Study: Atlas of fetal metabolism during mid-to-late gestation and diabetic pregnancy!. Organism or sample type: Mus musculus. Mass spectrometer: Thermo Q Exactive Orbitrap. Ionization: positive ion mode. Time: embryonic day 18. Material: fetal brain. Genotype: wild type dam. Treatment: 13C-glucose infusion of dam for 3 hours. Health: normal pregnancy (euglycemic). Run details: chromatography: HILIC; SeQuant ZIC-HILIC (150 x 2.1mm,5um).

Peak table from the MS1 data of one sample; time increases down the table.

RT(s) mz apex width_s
269 455.2207 2.3e4 19
269 394.1870 2.1e4 81
269 263.1949 1.8e4 22
269 326.1792 1.7e4 19
269 346.1088 1.6e4 19
272 204.1550 1.2e5 19
272 198.0864 5.0e4 32
272 204.1443 4.8e4 16
272 244.0881 4.7e4 32
272 204.0868 4.6e4 16
272 145.0488 3.9e4 35
272 184.0574 3.7e4 26
272 413.3712 2.8e4 29
272 377.1157 2.4e4 19
272 370.1133 1.8e4 35
272 243.1691 1.7e4 26
272 311.0382 1.6e4 19
272 292.1010 1.6e4 19
272 308.1531 1.3e4 19
272 104.0821 1.3e4 123
276 241.0781 1.5e5 35
276 295.0645 1.3e5 32
276 132.1413 1.2e5 13
276 204.1112 9.9e4 19
276 204.1141 9.2e4 29
276 76.0760 8.7e4 32
276 132.1106 7.9e4 29
276 132.1084 6.0e4 41
276 132.0931 5.7e4 32
276 190.0813 5.4e4 29
276 413.1392 4.8e4 35
276 200.1749 4.7e4 19
276 204.1349 4.6e4 29
276 514.3093 4.4e4 38
276 197.0772 4.0e4 22
276 204.1981 3.8e4 13
276 85.0278 3.8e4 19
276 132.0564 3.4e4 35
276 204.1620 2.4e4 35
276 321.0400 2.4e4 26
276 257.0519 2.1e4 35
276 399.0169 1.6e4 19
276 133.0595 1.5e4 19
276 387.1510 1.3e4 26
276 282.0989 1.3e4 29
276 140.0701 1.1e4 19
279 370.2315 1.7e5 42
279 342.3094 5.5e4 22
279 205.1198 4.9e4 16
279 102.0661 4.7e4 25
279 300.1191 3.2e4 35
279 193.1326 2.7e4 285
279 152.0698 2.6e4 29
279 206.0961 2.5e4 26
279 122.0686 2.4e4 16
279 366.2099 1.6e4 19
279 388.1327 1.2e4 22
279 299.1697 1.1e4 29
282 132.1066 1.6e5 29
282 134.1055 1.2e5 42
282 204.1321 1.1e5 35
282 132.0606 1.1e5 22
282 187.1068 7.8e4 38
282 132.0946 7.4e4 45
282 164.0910 6.2e4 48
282 186.1116 4.2e4 38
282 206.1387 3.0e4 22
282 117.1385 2.6e4 16
282 204.2009 2.3e4 13
285 118.0986 1.4e5 35
285 204.0910 1.3e5 32
285 320.1797 9.6e4 25
285 132.1119 7.8e4 26
285 212.0714 4.3e4 35
285 292.1484 3.0e4 28
285 127.1226 2.5e4 16
285 210.0781 2.4e4 35
285 227.0416 2.0e4 19
285 74.0968 1.8e4 209
285 468.2413 1.7e4 126
285 191.1017 1.5e4 16
288 118.0979 1.7e5 13
288 211.0678 1.3e5 28
288 150.0626 1.1e5 25
288 118.0936 1.1e5 22
288 150.0755 9.4e4 19
288 118.0766 9.4e4 16
288 118.0802 8.9e4 32
288 204.1298 8.5e4 29
288 150.0690 5.7e4 16
288 213.0744 2.5e4 25
288 131.9808 2.2e4 32
291 151.0572 1.5e5 28
291 132.1188 1.5e5 25
291 118.0516 1.4e5 28
291 119.0830 1.4e5 28
291 118.0945 1.1e5 19
291 150.0082 1.0e5 19
291 202.1177 8.9e4 35
291 194.0213 5.9e4 22
